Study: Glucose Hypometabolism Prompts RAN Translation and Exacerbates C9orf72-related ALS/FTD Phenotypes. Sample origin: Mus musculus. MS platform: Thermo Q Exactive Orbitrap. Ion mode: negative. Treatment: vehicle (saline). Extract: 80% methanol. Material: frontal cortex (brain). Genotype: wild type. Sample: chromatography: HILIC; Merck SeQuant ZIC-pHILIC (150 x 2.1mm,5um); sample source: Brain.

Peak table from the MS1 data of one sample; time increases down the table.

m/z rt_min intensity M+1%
187.108 6.52 4.2e4 -
173.082 6.52 3.4e4 -
128.040 6.52 2.5e4 -
162.023 6.54 6.8e4 -
246.981 6.54 5.1e4 -
204.970 6.54 3.6e4 -
229.048 6.54 2.5e4 -
204.063 6.56 2.3e4 -
119.001 6.56 1.9e4 -
148.906 6.59 8.6e4 -
159.030 6.59 5.0e4 -
338.037 6.59 3.6e4 -
260.059 6.59 2.5e4 -
246.074 6.61 1.9e5 12
158.046 6.61 8.8e4 -
147.045 6.61 7.0e4 -
340.924 6.61 4.5e4 -
351.132 6.61 3.4e4 -
143.991 6.61 2.1e4 -
249.049 6.61 1.9e4 -
328.077 6.61 1.9e4 -
135.066 6.63 3.7e4 -
352.104 6.63 2.8e4 -
116.043 6.63 2.2e4 -
149.056 6.65 3.5e4 -
97.029 6.65 1.9e4 -
381.009 6.67 2.3e4 -
326.146 6.67 2.2e4 -
191.078 6.69 4.2e4 -
197.045 6.69 3.0e4 -
258.055 6.72 8.4e4 -
119.030 6.72 3.1e4 -
128.030 6.72 2.2e4 -
368.168 6.74 1.2e5 16
130.082 6.74 3.3e4 -
222.077 6.74 2.0e4 -
103.004 6.74 1.9e4 -
158.118 6.76 1.8e5 8
202.108 6.76 9.8e4 -
262.129 6.76 5.7e4 -
344.132 6.76 4.9e4 -
187.061 6.76 3.9e4 -
305.023 6.76 3.8e4 -
141.012 6.76 2.3e4 -
426.135 6.76 1.8e4 -
131.057 6.78 1.7e5 -
143.057 6.78 7.6e4 -
218.139 6.78 3.8e4 -
304.053 6.78 3.1e4 -
163.018 6.78 2.9e4 -
71.025 6.78 2.0e4 -
203.090 6.80 2.4e5 7
334.184 6.80 2.2e5 11
212.090 6.80 1.3e5 -
141.022 6.80 3.0e4 -
226.075 6.80 2.9e4 -
200.002 6.82 6.5e4 -
119.039 6.82 3.6e4 -
119.000 6.82 2.5e4 -
272.097 6.82 2.1e4 -
130.082 6.84 4.9e4 -
130.083 6.84 4.6e4 -
130.080 6.84 2.1e4 -
393.131 6.88 2.7e4 -
165.030 6.88 2.2e4 -
336.109 6.88 2.2e4 -
210.931 6.91 4.6e4 -
325.107 6.91 3.2e4 -
214.015 6.91 1.8e4 -
471.170 6.93 4.6e4 -
296.095 6.93 4.4e4 -
215.103 6.93 3.2e4 -
362.999 6.93 2.4e4 -
363.050 6.93 2.3e4 -
293.121 6.93 2.1e4 -
134.008 6.93 2.0e4 -
381.060 6.95 2.6e4 -
151.007 6.95 2.5e4 -
173.093 6.95 2.0e4 -
88.012 6.95 1.9e4 -
271.074 6.95 1.8e4 -
176.093 6.97 2.3e5 9
431.079 6.97 1.1e5 16
501.181 6.97 3.3e4 -
324.039 6.97 2.8e4 -
305.977 6.97 1.9e4 -
180.033 6.99 9.7e4 -
175.061 6.99 8.1e4 -
219.087 6.99 4.3e4 -
384.152 6.99 3.6e4 -
125.900 6.99 2.8e4 -
371.058 6.99 2.4e4 -
640.142 6.99 2.2e4 -
422.200 6.99 1.9e4 -
294.993 7.01 7.6e4 -
543.139 7.01 4.0e4 -
803.234 7.01 3.8e4 -
279.095 7.01 2.9e4 -
318.028 7.01 2.3e4 -
172.061 7.01 2.3e4 -
309.112 7.03 2.5e5 13
557.135 7.03 2.2e5 27
322.077 7.03 2.0e5 9
392.068 7.03 1.6e5 20
268.070 7.03 1.2e5 -
173.045 7.03 1.1e5 -
400.054 7.03 8.9e4 17
365.050 7.03 5.9e4 -
847.198 7.03 5.6e4 31
321.080 7.03 5.0e4 -
266.090 7.03 4.6e4 -
185.012 7.03 4.4e4 -
494.169 7.03 4.3e4 -
508.165 7.03 3.4e4 -
445.199 7.03 3.3e4 -
573.109 7.03 3.2e4 -
399.058 7.03 2.8e4 -
507.065 7.03 2.2e4 -
293.997 7.03 2.0e4 -
189.040 7.03 1.9e4 -
254.080 7.05 1.7e5 13
379.056 7.05 5.8e4 -
825.216 7.05 4.5e4 -
330.085 7.05 4.5e4 -
125.900 7.05 3.4e4 -
219.101 7.05 3.0e4 -
579.117 7.05 2.8e4 -
242.966 7.05 2.4e4 -
409.085 7.05 2.1e4 -
111.045 7.05 2.0e4 -
192.911 7.05 1.8e4 -
633.121 7.05 1.8e4 -
133.050 7.07 9.2e4 -
305.047 7.07 8.3e4 -
639.139 7.07 7.6e4 -
409.146 7.07 5.6e4 -
425.062 7.07 4.8e4 -
146.082 7.07 4.5e4 -
667.218 7.07 3.3e4 -
447.053 7.07 3.1e4 -
513.083 7.07 2.9e4 -
478.161 7.07 2.8e4 -
449.024 7.07 2.6e4 -
721.142 7.07 2.5e4 -
325.032 7.07 2.3e4 -
392.119 7.09 2.9e5 20
303.050 7.09 2.5e5 -
195.906 7.09 6.6e4 -
300.106 7.09 4.5e4 -
112.971 7.09 4.0e4 -
244.099 7.09 2.4e4 -
284.992 7.09 2.0e4 -
137.986 7.11 6.4e4 -
303.002 7.11 4.6e4 -
124.007 7.11 3.5e4 -
184.061 7.11 3.5e4 -
119.030 7.11 3.2e4 -
289.055 7.11 2.5e4 -
441.089 7.11 2.3e4 -
212.090 7.11 1.9e4 -
116.928 7.13 1.6e5 -
350.168 7.13 7.8e4 -
139.007 7.13 4.5e4 -
481.141 7.13 2.3e4 -
117.929 7.13 2.2e4 -
170.997 7.15 1.5e5 -
167.034 7.15 1.4e5 -
144.030 7.15 6.9e4 -
188.056 7.15 3.9e4 -
128.040 7.15 3.2e4 -
130.092 7.15 2.8e4 -
201.088 7.18 4.5e4 -
192.075 7.18 4.4e4 -
169.031 7.18 4.2e4 -
125.900 7.18 4.1e4 -
194.053 7.18 3.9e4 -
262.152 7.18 3.3e4 -
167.002 7.18 2.8e4 -
170.082 7.18 2.1e4 -
198.954 7.18 1.9e4 -
304.137 7.18 1.9e4 -
71.025 7.20 1.6e5 -
161.009 7.20 6.5e4 -
203.104 7.20 6.3e4 -
283.028 7.20 5.2e4 -
221.030 7.20 3.7e4 -
141.011 7.20 2.9e4 -
235.042 7.20 2.7e4 -
227.092 7.20 2.3e4 -
127.997 7.20 2.1e4 -
223.058 7.20 2.1e4 -
204.970 7.20 1.9e4 -
132.055 7.20 1.9e4 -
280.957 7.20 1.8e4 -
130.083 7.20 1.8e4 -
189.004 7.22 2.2e5 -
292.126 7.22 1.2e5 -
253.031 7.22 1.2e5 -
228.009 7.22 7.5e4 -
181.009 7.22 5.3e4 -
